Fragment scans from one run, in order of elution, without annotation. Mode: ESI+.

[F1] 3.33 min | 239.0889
No.|Ion m/z|int
1|121.102|7
2|122.062|7
3|129.059|7
4|133.103|8
5|147.125|8
6|149.029|7
7|149.087|7
8|159.110|7
9|161.093|6
10|164.074|8
11|169.059|8
12|170.079|7
13|172.102|8
14|180.114|7
15|181.121|8
16|183.096|7
17|190.047|7
18|195.135|7
19|220.076|7
20|220.103|8
21|221.150|11
22|222.120|9
23|223.133|13
24|223.160|7
25|229.097|7
26|230.103|7
27|236.159|6
28|239.087|100

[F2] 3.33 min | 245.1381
No.|Ion m/z|int
1|97.065|34
2|107.083|58
3|109.064|60
4|115.037|35
5|120.083|48
6|122.100|39
7|123.077|38
8|126.090|38
9|127.114|54
10|136.079|35
11|139.110|44
12|141.094|36
13|155.106|42
14|158.116|36
15|171.102|38
16|175.117|35
17|185.046|42
18|185.128|48
19|190.118|38
20|203.104|50
21|203.144|35
22|204.066|35
23|209.151|55
24|211.125|39
25|227.128|36
26|227.164|66
27|237.165|43
28|245.138|100

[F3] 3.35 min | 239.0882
No.|Ion m/z|int
1|82.069|7
2|83.008|7
3|85.027|7
4|93.072|16
5|99.043|11
6|107.089|10
7|111.082|7
8|120.089|8
9|129.057|8
10|135.083|8
11|147.082|7
12|152.070|8
13|153.092|8
14|161.060|7
15|163.079|8
16|163.117|7
17|164.056|7
18|166.089|11
19|180.127|8
20|185.054|7
21|190.091|8
22|202.054|8
23|203.138|11
24|206.087|7
25|217.064|8
26|221.115|19
27|223.086|8
28|239.088|100

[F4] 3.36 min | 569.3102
No.|Ion m/z|int
1|139.113|7
2|147.081|6
3|177.096|7
4|181.046|18
5|191.118|6
6|220.067|7
7|237.116|7
8|238.076|11
9|249.108|9
10|267.102|6
11|267.135|6
12|267.158|8
13|268.151|13
14|283.162|6
15|285.136|7
16|301.149|6
17|307.112|28
18|307.154|8
19|309.167|9
20|311.144|6
21|317.115|6
22|323.149|12
23|324.155|7
24|337.168|9
25|345.136|9
26|367.125|7
27|468.196|6
28|569.315|100

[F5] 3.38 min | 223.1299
No.|Ion m/z|int
1|85.068|45
2|99.045|95
3|109.062|37
4|113.058|37
5|121.064|34
6|121.096|42
7|131.084|50
8|137.097|71
9|145.101|65
10|147.084|40
11|151.045|50
12|151.072|39
13|153.087|40
14|155.076|38
15|161.060|42
16|166.107|36
17|172.060|41
18|173.055|36
19|178.129|40
20|182.081|38
21|189.084|39
22|191.035|35
23|192.073|39
24|196.164|42
25|201.056|38
26|207.139|100
27|208.142|46
28|221.086|36

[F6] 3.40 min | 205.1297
No.|Ion m/z|int
1|93.076|8
2|95.083|10
3|97.028|10
4|99.039|13
5|122.078|8
6|123.081|9
7|127.043|9
8|128.065|16
9|129.071|13
10|145.046|11
11|145.071|12
12|153.127|10
13|154.129|9
14|159.118|9
15|162.093|10
16|163.036|13
17|163.078|8
18|165.966|11
19|170.087|8
20|173.055|9
21|177.125|18
22|178.123|12
23|183.056|10
24|184.068|8
25|188.063|8
26|190.064|16
27|202.108|12
28|205.129|100

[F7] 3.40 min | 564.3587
No.|Ion m/z|int
1|89.062|23
2|133.086|58
3|167.066|30
4|169.054|23
5|177.115|22
6|181.050|30
7|181.119|22
8|207.030|23
9|228.073|23
10|231.977|26
11|238.074|27
12|265.137|27
13|267.157|50
14|281.127|27
15|306.187|25
16|307.106|31
17|307.149|65
18|321.170|29
19|323.143|28
20|325.191|22
21|327.106|25
22|399.165|23
23|401.165|24
24|506.254|22
25|520.710|22
26|547.324|69
27|548.344|36
28|564.354|100

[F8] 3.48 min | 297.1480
No.|Ion m/z|int
1|80.048|33
2|89.058|64
3|109.096|46
4|115.084|33
5|131.087|39
6|133.065|100
7|133.086|47
8|139.081|35
9|157.100|33
10|163.024|42
11|166.091|35
12|167.097|46
13|177.107|36
14|183.074|34
15|185.157|39
16|199.076|71
17|211.073|59
18|223.077|43
19|223.107|34
20|235.176|34
21|237.092|45
22|257.246|52
23|261.134|33
24|262.140|49
25|264.101|33
26|278.174|46
27|279.136|94
28|279.188|43

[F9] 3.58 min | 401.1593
No.|Ion m/z|int
1|167.072|60
2|168.070|33
3|187.072|21
4|211.092|100
5|212.107|21
6|213.089|20
7|217.081|92
8|218.083|24
9|220.103|22
10|235.087|22
11|235.095|26
12|248.086|32
13|263.111|21
14|264.082|30
15|268.067|27
16|269.078|24
17|290.094|31
18|291.103|27
19|315.082|22
20|323.125|25
21|351.128|25
22|352.123|23
23|353.098|25
24|371.143|24
25|383.149|51
26|399.247|27
27|399.306|28
28|401.156|59

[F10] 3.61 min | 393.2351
No.|Ion m/z|int
1|125.095|6
2|159.114|5
3|167.068|9
4|178.119|5
5|189.109|9
6|205.131|100
7|206.132|8
8|211.093|36
9|235.140|6
10|297.154|5

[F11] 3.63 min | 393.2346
No.|Ion m/z|int
1|89.059|6
2|121.099|6
3|125.093|8
4|133.088|8
5|155.111|4
6|166.091|7
7|167.069|7
8|171.104|5
9|175.146|7
10|178.120|17
11|183.146|6
12|193.082|7
13|199.138|6
14|205.130|100
15|206.132|15
16|207.136|6
17|211.091|19
18|212.098|7
19|223.137|6
20|245.060|5
21|263.077|5
22|300.146|5
23|331.228|5
24|336.178|6
25|357.123|5
26|375.161|4
27|377.337|6
28|393.232|5

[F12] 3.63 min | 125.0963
No.|Ion m/z|int
1|81.076|12
2|83.083|7
3|97.028|2
4|97.065|4
5|97.099|16
6|107.084|19
7|125.094|100

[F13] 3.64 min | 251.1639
No.|Ion m/z|int
1|95.086|24
2|97.041|24
3|99.043|36
4|107.087|22
5|123.079|21
6|127.110|21
7|133.099|46
8|135.081|22
9|137.096|22
10|149.051|25
11|151.114|30
12|153.129|22
13|162.058|23
14|169.054|30
15|169.100|22
16|169.121|31
17|173.096|33
18|175.072|23
19|177.085|23
20|186.080|23
21|187.148|28
22|188.076|24
23|209.161|22
24|215.120|23
25|233.149|32
26|233.166|22
27|249.098|24
28|251.162|100

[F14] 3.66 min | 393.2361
No.|Ion m/z|int
1|89.059|21
2|102.069|14
3|123.121|13
4|125.099|22
5|133.083|14
6|144.078|13
7|151.039|24
8|155.116|13
9|167.070|14
10|171.071|16
11|172.110|14
12|173.136|19
13|177.112|17
14|205.130|100
15|206.133|23
16|209.121|15
17|211.098|21
18|212.100|27
19|223.125|14
20|242.151|13
21|251.121|13
22|254.136|14
23|262.152|24
24|327.246|13
25|376.227|18
26|377.325|17
27|391.168|23
28|391.196|17

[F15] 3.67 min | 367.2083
No.|Ion m/z|int
1|100.079|7
2|101.057|7
3|155.041|12
4|155.146|7
5|156.136|29
6|157.137|10
7|181.060|7
8|183.102|17
9|183.149|100
10|184.154|20
11|185.112|11
12|199.100|12
13|205.126|10
14|231.143|15
15|236.134|7
16|247.117|7
17|251.125|15
18|267.091|8
19|269.165|10
20|292.083|8
21|293.166|7
22|322.298|7
23|331.191|7
24|331.201|9
25|347.196|10
26|349.194|12
27|365.194|30
28|367.210|84

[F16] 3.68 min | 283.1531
No.|Ion m/z|int
1|83.064|18
2|99.044|32
3|131.093|16
4|136.076|16
5|151.106|16
6|155.071|16
7|163.067|16
8|167.082|19
9|176.100|19
10|183.100|37
11|185.116|17
12|187.118|17
13|199.099|17
14|219.116|18
15|220.131|17
16|225.095|39
17|234.150|17
18|244.030|18
19|245.096|16
20|249.143|19
21|261.035|22
22|261.087|20
23|261.138|25
24|262.130|16
25|264.128|23
26|264.157|20
27|275.130|18
28|283.151|100

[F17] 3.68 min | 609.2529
No.|Ion m/z|int
1|107.087|13
2|133.052|30
3|133.097|14
4|145.101|11
5|199.080|23
6|223.074|15
7|227.080|12
8|235.074|12
9|237.090|17
10|251.103|18
11|279.139|32
12|297.149|100
13|298.152|18
14|303.140|21
15|303.171|11
16|307.152|15
17|309.169|16
18|313.112|13
19|315.159|22
20|325.196|16
21|327.173|12
22|357.166|22
23|363.158|12
24|365.189|15
25|367.208|19
26|375.168|15
27|381.189|24
28|403.150|16

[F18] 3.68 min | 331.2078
No.|Ion m/z|int
1|109.088|8
2|116.039|7
3|125.097|11
4|145.099|7
5|151.032|10
6|154.124|8
7|164.110|9
8|167.109|7
9|169.042|11
10|169.087|7
11|182.056|7
12|191.107|12
13|209.109|8
14|240.182|7
15|242.119|12
16|244.126|7
17|251.124|7
18|272.132|11
19|288.133|9
20|295.175|11
21|296.190|8
22|297.211|8
23|310.078|8
24|311.124|8
25|313.203|8
26|329.181|11
27|329.220|8
28|331.208|100

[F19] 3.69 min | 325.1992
No.|Ion m/z|int
1|85.064|13
2|109.060|13
3|113.058|13
4|115.078|17
5|123.082|13
6|123.117|14
7|133.085|18
8|137.058|18
9|143.105|17
10|153.087|21
11|163.082|15
12|165.090|23
13|169.043|13
14|181.062|14
15|183.139|15
16|189.089|17
17|225.151|13
18|226.131|15
19|228.247|14
20|231.141|16
21|278.171|14
22|285.285|14
23|291.197|25
24|307.183|30
25|309.211|14
26|323.147|22
27|323.177|30
28|325.198|100

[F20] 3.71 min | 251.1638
No.|Ion m/z|int
1|103.056|36
2|109.069|39
3|127.079|36
4|127.112|54
5|133.107|39
6|135.037|34
7|137.097|34
8|145.104|35
9|147.120|55
10|162.093|34
11|164.120|48
12|175.112|36
13|180.103|37
14|191.121|35
15|191.145|34
16|192.186|35
17|194.103|45
18|197.134|41
19|208.047|35
20|209.156|38
21|216.130|52
22|222.090|34
23|225.122|37
24|227.062|54
25|231.097|39
26|236.147|35
27|241.095|34
28|251.161|100

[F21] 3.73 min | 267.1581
No.|Ion m/z|int
1|95.048|14
2|95.081|13
3|113.060|14
4|122.109|14
5|126.104|14
6|129.054|13
7|131.084|23
8|149.099|17
9|157.098|13
10|163.151|22
11|169.028|13
12|171.115|12
13|174.087|15
14|178.126|12
15|185.136|13
16|187.079|19
17|189.059|14
18|191.109|33
19|209.118|31
20|232.126|13
21|249.112|46
22|249.145|25
23|249.184|13
24|250.110|19
25|251.170|35
26|259.171|14
27|265.142|13
28|267.155|100

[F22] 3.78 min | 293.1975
No.|Ion m/z|int
1|97.028|45
2|101.072|31
3|109.061|32
4|111.053|74
5|124.076|31
6|127.111|61
7|133.053|34
8|135.086|31
9|135.122|37
10|143.103|32
11|149.024|49
12|151.107|44
13|156.138|49
14|167.107|31
15|171.116|36
16|194.086|87
17|195.092|36
18|211.126|89
19|212.092|49
20|213.099|38
21|230.103|41
22|239.115|33
23|249.145|35
24|265.168|38
25|275.126|35
26|275.196|50
27|277.152|100
28|288.693|35

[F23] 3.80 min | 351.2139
No.|Ion m/z|int
1|107.050|4
2|127.073|5
3|137.054|4
4|143.085|5
5|143.105|6
6|149.059|5
7|163.041|4
8|166.058|4
9|167.110|4
10|170.121|4
11|174.131|6
12|183.073|4
13|189.089|8
14|191.105|5
15|193.120|5
16|199.073|5
17|206.081|5
18|207.137|7
19|234.068|4
20|253.177|5
21|261.162|4
22|273.096|4
23|275.120|5
24|293.173|5
25|332.222|5
26|333.201|13
27|349.192|11
28|351.213|100

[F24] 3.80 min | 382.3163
No.|Ion m/z|int
1|156.137|29
2|157.141|4
3|183.095|5
4|183.149|100
5|184.072|4
6|184.150|16
7|199.098|5
8|199.130|11
9|202.117|4
10|221.152|17
11|225.124|5
12|267.115|6
13|291.149|6
14|315.135|5
15|363.223|5
16|366.168|5

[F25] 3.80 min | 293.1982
No.|Ion m/z|int
1|95.086|70
2|96.092|39
3|97.027|65
4|99.081|44
5|109.098|37
6|111.077|60
7|121.037|46
8|122.062|40
9|127.107|66
10|133.048|49
11|135.081|59
12|135.118|49
13|147.114|40
14|149.093|65
15|155.105|61
16|165.123|49
17|177.125|38
18|179.108|45
19|193.158|75
20|206.076|38
21|211.126|73
22|213.125|52
23|248.107|38
24|275.201|100
25|277.158|57
26|280.195|48
27|291.149|51
28|293.196|74

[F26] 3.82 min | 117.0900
No.|Ion m/z|int
1|75.044|8
2|87.043|10
3|89.060|16
4|90.060|5
5|99.081|6
6|117.091|100

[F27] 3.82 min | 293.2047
No.|Ion m/z|int
1|85.031|53
2|95.084|54
3|99.045|61
4|115.048|38
5|117.062|33
6|121.101|38
7|133.101|52
8|135.109|37
9|147.120|30
10|171.119|47
11|173.124|44
12|183.099|50
13|183.138|52
14|193.157|100
15|195.098|35
16|211.131|79
17|217.153|39
18|220.124|33
19|228.123|32
20|230.101|51
21|233.144|32
22|235.103|31
23|241.080|34
24|270.134|35
25|275.157|32
26|275.197|94
27|277.129|71
28|277.155|36

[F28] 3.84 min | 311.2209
No.|Ion m/z|int
1|109.063|49
2|121.098|36
3|123.081|92
4|125.097|82
5|126.104|45
6|130.159|42
7|132.082|49
8|133.098|50
9|137.096|37
10|149.092|40
11|151.111|36
12|153.089|60
13|159.118|53
14|173.097|42
15|177.128|52
16|181.119|55
17|193.154|61
18|225.123|42
19|257.190|91
20|291.139|39
21|291.192|100
22|293.209|75
23|294.176|45
24|294.222|49
25|295.139|37
26|309.172|50
27|309.206|41
28|311.217|65

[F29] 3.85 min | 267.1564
No.|Ion m/z|int
1|81.071|9
2|93.073|8
3|109.063|8
4|121.101|13
5|130.073|9
6|133.101|9
7|134.098|9
8|137.131|8
9|143.108|8
10|151.081|9
11|153.080|8
12|161.112|9
13|163.112|12
14|166.081|9
15|167.106|8
16|182.096|10
17|185.051|10
18|205.175|8
19|215.108|8
20|226.086|10
21|231.136|14
22|233.161|8
23|249.117|10
24|249.129|14
25|249.154|11
26|250.140|11
27|251.135|9
28|267.159|100

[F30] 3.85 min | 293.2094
No.|Ion m/z|int
1|93.066|63
2|95.052|45
3|99.044|72
4|105.069|54
5|127.077|46
6|127.110|52
7|133.047|49
8|135.078|65
9|147.114|80
10|161.138|48
11|167.145|68
12|175.108|63
13|178.129|49
14|179.131|49
15|195.107|67
16|195.130|48
17|196.063|44
18|211.134|70
19|217.156|67
20|231.179|46
21|275.124|46
22|275.194|100
23|276.133|58
24|276.197|92
25|277.158|75
26|283.148|48
27|291.155|83
28|293.209|76

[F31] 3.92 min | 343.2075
No.|Ion m/z|int
1|80.052|21
2|99.052|24
3|109.104|35
4|124.080|22
5|129.093|28
6|143.106|24
7|153.095|24
8|159.131|23
9|165.062|25
10|169.095|24
11|170.133|22
12|181.054|41
13|185.138|23
14|187.114|20
15|211.136|32
16|213.107|20
17|214.142|24
18|233.135|22
19|241.151|28
20|252.074|21
21|279.016|20
22|284.196|22
23|291.163|27
24|291.191|26
25|325.160|21
26|325.207|26
27|341.268|21
28|343.212|100

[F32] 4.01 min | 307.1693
No.|Ion m/z|int
1|107.049|38
2|112.083|14
3|127.115|15
4|131.050|39
5|155.107|21
6|163.110|23
7|169.049|28
8|171.080|29
9|173.095|23
10|178.124|14
11|187.117|26
12|192.150|16
13|202.120|15
14|205.118|18
15|209.075|17
16|213.131|40
17|215.150|24
18|238.080|16
19|273.186|22
20|289.171|19
21|290.236|15
22|291.160|15
23|291.193|18
24|291.255|25
25|305.142|31
26|305.160|17
27|305.173|22
28|307.172|100

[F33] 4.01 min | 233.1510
No.|Ion m/z|int
1|87.044|7
2|95.085|7
3|99.075|8
4|100.087|13
5|106.085|7
6|107.085|7
7|109.021|11
8|109.102|16
9|111.044|9
10|111.117|7
11|130.011|9
12|141.085|7
13|145.099|8
14|147.084|8
15|150.057|8
16|161.103|10
17|172.097|17
18|173.098|14
19|173.118|11
20|181.089|9
21|185.095|7
22|186.137|7
23|193.124|8
24|197.117|7
25|216.160|10
26|217.102|8
27|229.076|9
28|233.149|100

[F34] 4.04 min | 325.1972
No.|Ion m/z|int
1|97.065|55
2|99.044|76
3|107.050|100
4|109.063|38
5|113.056|39
6|113.096|38
7|114.092|62
8|123.078|52
9|125.097|44
10|135.080|57
11|139.040|47
12|153.058|44
13|161.129|42
14|189.130|39
15|197.134|42
16|203.147|56
17|207.147|43
18|209.113|53
19|221.057|39
20|224.147|40
21|257.155|45
22|289.179|49
23|291.190|61
24|307.177|62
25|307.251|40
26|309.198|40
27|309.205|53
28|323.197|40

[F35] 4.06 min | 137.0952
No.|Ion m/z|int
1|107.044|10
2|108.083|17
3|109.097|27
4|110.112|10
5|119.078|10
6|120.083|10
7|121.063|16
8|122.071|21
9|137.097|100

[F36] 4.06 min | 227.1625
No.|Ion m/z|int
1|95.048|36
2|99.079|81
3|107.089|41
4|109.059|37
5|109.097|36
6|110.072|43
7|116.080|40
8|125.095|63
9|127.080|53
10|135.119|53
11|136.123|40
12|141.092|49
13|149.133|36
14|164.120|46
15|166.125|39
16|167.108|38
17|167.145|40
18|181.076|40
19|181.125|38
20|185.114|37
21|191.133|38
22|195.074|39
23|205.047|39
24|209.151|100
25|218.117|37
26|218.152|46
27|219.095|46
28|227.161|86

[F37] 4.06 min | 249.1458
No.|Ion m/z|int
1|81.071|19
2|90.061|24
3|95.048|23
4|99.077|19
5|107.083|19
6|108.046|21
7|121.061|19
8|147.077|22
9|161.136|20
10|166.056|22
11|166.094|23
12|171.104|20
13|172.105|18
14|173.083|21
15|177.085|23
16|187.138|19
17|191.101|19
18|197.061|19
19|197.126|23
20|208.099|20
21|209.149|21
22|218.105|26
23|231.134|30
24|236.114|28
25|240.123|49
26|242.133|28
27|247.073|21
28|249.146|100

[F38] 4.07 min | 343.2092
No.|Ion m/z|int
1|81.067|19
2|83.048|30
3|95.048|18
4|98.076|18
5|99.041|27
6|107.083|17
7|112.081|18
8|139.115|19
9|145.106|19
10|149.097|21
11|152.075|19
12|165.096|18
13|167.107|18
14|177.108|19
15|181.051|37
16|183.042|17
17|183.107|22
18|184.138|19
19|189.078|18
20|191.118|17
21|194.149|18
22|235.159|19
23|273.164|22
24|297.058|17
25|307.190|30
26|325.201|39
27|327.219|22
28|343.205|100

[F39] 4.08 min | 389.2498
No.|Ion m/z|int
1|97.063|4
2|105.070|6
3|139.110|5
4|146.068|4
5|150.101|3
6|153.087|4
7|159.085|4
8|168.109|5
9|181.079|5
10|185.119|4
11|187.074|6
12|195.102|6
13|199.093|4
14|205.085|5
15|205.134|4
16|217.096|4
17|221.157|4
18|234.169|4
19|251.069|4
20|253.148|7
21|272.197|5
22|335.175|4
23|353.193|5
24|354.172|4
25|360.191|4
26|371.301|4
27|387.232|10
28|389.251|100

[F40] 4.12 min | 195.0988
No.|Ion m/z|int
1|85.095|22
2|91.054|19
3|93.068|16
4|95.086|22
5|99.043|27
6|109.103|20
7|113.964|21
8|124.080|18
9|127.077|21
10|132.092|16
11|133.082|18
12|137.094|17
13|138.057|21
14|139.070|17
15|147.117|16
16|148.076|18
17|149.129|20
18|150.128|17
19|151.038|17
20|152.053|17
21|162.063|19
22|163.069|20
23|167.077|17
24|176.110|17
25|178.129|18
26|179.117|19
27|192.020|21
28|195.097|100

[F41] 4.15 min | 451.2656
No.|Ion m/z|int
1|93.072|9
2|127.109|9
3|153.085|9
4|155.106|14
5|165.093|15
6|166.092|9
7|173.119|11
8|184.106|11
9|191.104|10
10|195.146|9
11|215.125|13
12|216.116|10
13|227.128|12
14|245.132|13
15|267.159|10
16|277.243|11
17|281.143|10
18|295.088|9
19|306.235|11
20|323.183|11
21|333.205|15
22|351.215|9
23|353.099|13
24|362.686|9
25|431.233|18
26|433.258|22
27|449.251|50
28|451.266|100

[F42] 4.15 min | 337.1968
No.|Ion m/z|int
1|89.061|16
2|99.080|30
3|107.090|16
4|109.113|17
5|110.055|21
6|123.042|16
7|135.042|17
8|139.071|15
9|139.115|17
10|147.116|15
11|149.099|30
12|153.055|17
13|157.093|20
14|173.102|15
15|179.107|16
16|181.086|15
17|187.118|29
18|195.117|16
19|229.188|15
20|278.179|17
21|319.101|19
22|319.189|16
23|321.169|31
24|321.211|15
25|327.958|19
26|335.181|30
27|335.218|47
28|337.198|100

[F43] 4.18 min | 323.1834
No.|Ion m/z|int
1|96.024|33
2|105.103|32
3|107.068|34
4|109.064|44
5|129.070|34
6|145.063|33
7|145.106|42
8|155.108|33
9|163.115|33
10|166.061|34
11|169.082|35
12|170.056|34
13|175.112|58
14|181.065|42
15|183.100|52
16|189.122|45
17|191.132|35
18|204.180|34
19|205.118|36
20|240.117|35
21|269.974|42
22|289.177|81
23|296.188|36
24|306.172|56
25|306.225|40
26|307.127|33
27|307.188|100
28|321.183|90

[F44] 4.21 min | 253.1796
No.|Ion m/z|int
1|105.068|55
2|107.088|61
3|109.100|63
4|110.105|49
5|121.103|73
6|125.099|87
7|135.118|52
8|145.103|44
9|147.060|39
10|153.130|54
11|159.115|45
12|165.093|39
13|172.094|74
14|173.081|38
15|177.067|34
16|177.135|35
17|188.044|37
18|189.162|38
19|195.100|44
20|205.047|35
21|207.173|50
22|209.156|38
23|217.156|99
24|218.163|37
25|220.109|38
26|235.170|100
27|251.131|34
28|253.177|64

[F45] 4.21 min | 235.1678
No.|Ion m/z|int
1|95.087|38
2|106.026|35
3|107.081|37
4|109.061|40
5|109.102|77
6|111.084|35
7|119.086|75
8|125.098|59
9|127.108|46
10|135.056|53
11|135.116|40
12|139.074|36
13|145.113|36
14|147.117|100
15|148.120|52
16|153.124|76
17|174.077|51
18|175.122|35
19|175.146|41
20|189.164|71
21|190.047|35
22|191.068|46
23|201.089|75
24|217.166|36
25|217.193|43
26|224.094|39
27|233.068|35
28|235.167|96

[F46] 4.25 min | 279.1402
No.|Ion m/z|int
1|110.975|21
2|121.099|33
3|132.092|20
4|143.087|20
5|145.105|20
6|149.021|48
7|149.093|21
8|153.067|19
9|157.093|19
10|159.065|21
11|161.135|21
12|187.112|19
13|191.035|21
14|199.115|20
15|201.165|19
16|211.095|19
17|231.079|27
18|233.100|22
19|235.160|28
20|237.096|40
21|243.102|19
22|245.157|28
23|245.187|24
24|250.145|19
25|261.144|27
26|261.185|24
27|263.157|23
28|279.141|100

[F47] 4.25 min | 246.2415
No.|Ion m/z|int
1|85.047|20
2|87.043|19
3|95.085|17
4|101.060|20
5|111.042|20
6|123.121|21
7|124.094|19
8|124.988|21
9|135.118|27
10|136.088|22
11|139.047|22
12|146.070|17
13|148.117|29
14|150.135|22
15|167.108|19
16|172.089|19
17|173.121|19
18|189.089|17
19|205.130|19
20|211.117|19
21|225.082|22
22|227.083|20
23|227.128|20
24|228.233|17
25|230.112|19
26|234.080|18
27|237.110|18
28|246.242|100

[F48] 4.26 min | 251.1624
No.|Ion m/z|int
1|125.091|8
2|133.105|7
3|135.112|6
4|138.085|7
5|147.118|9
6|153.128|12
7|161.118|7
8|170.061|8
9|171.031|8
10|173.087|8
11|173.134|7
12|175.116|7
13|175.143|7
14|189.133|6
15|190.061|7
16|192.108|7
17|197.081|9
18|201.905|7
19|207.148|9
20|211.069|9
21|215.152|7
22|216.127|9
23|217.155|8
24|221.080|7
25|230.107|7
26|233.150|10
27|235.167|10
28|251.159|100

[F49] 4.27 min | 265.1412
No.|Ion m/z|int
1|86.068|31
2|107.081|32
3|108.033|29
4|123.043|43
5|131.084|31
6|141.049|33
7|141.089|35
8|150.096|30
9|157.088|34
10|167.070|33
11|171.076|39
12|177.104|32
13|178.012|30
14|192.081|37
15|192.100|33
16|194.081|28
17|195.101|39
18|198.065|30
19|203.138|31
20|204.185|30
21|205.127|32
22|211.081|29
23|231.138|31
24|246.154|34
25|249.150|30
26|249.190|37
27|250.130|38
28|265.143|100

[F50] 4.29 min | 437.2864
No.|Ion m/z|int
1|87.069|5
2|136.056|5
3|153.096|10
4|154.058|5
5|156.066|5
6|161.065|5
7|165.055|5
8|171.061|5
9|171.144|5
10|189.100|5
11|191.104|10
12|219.141|5
13|251.161|8
14|273.106|5
15|279.148|5
16|295.105|6
17|322.170|5
18|325.655|5
19|347.148|8
20|377.227|8
21|378.216|5
22|400.198|5
23|418.267|6
24|419.277|11
25|420.996|5
26|435.236|21
27|435.270|36
28|437.286|100

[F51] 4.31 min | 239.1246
No.|Ion m/z|int
1|109.068|29
2|111.073|22
3|125.092|20
4|128.119|23
5|137.097|22
6|153.095|20
7|163.080|17
8|167.113|17
9|168.140|20
10|175.152|20
11|177.130|30
12|180.026|24
13|186.073|25
14|189.114|17
15|194.153|23
16|194.173|22
17|195.102|17
18|195.141|18
19|199.074|16
20|203.054|21
21|207.091|16
22|217.043|23
23|219.104|24
24|221.155|20
25|227.095|20
26|232.099|17
27|233.054|21
28|239.128|100

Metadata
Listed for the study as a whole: Homo sapiens, environmental samples
Mass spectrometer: maXis
Preparation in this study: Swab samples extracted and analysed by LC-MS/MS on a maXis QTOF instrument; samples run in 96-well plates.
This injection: material: house wall surface
Project: Amazon skin and environmental samples
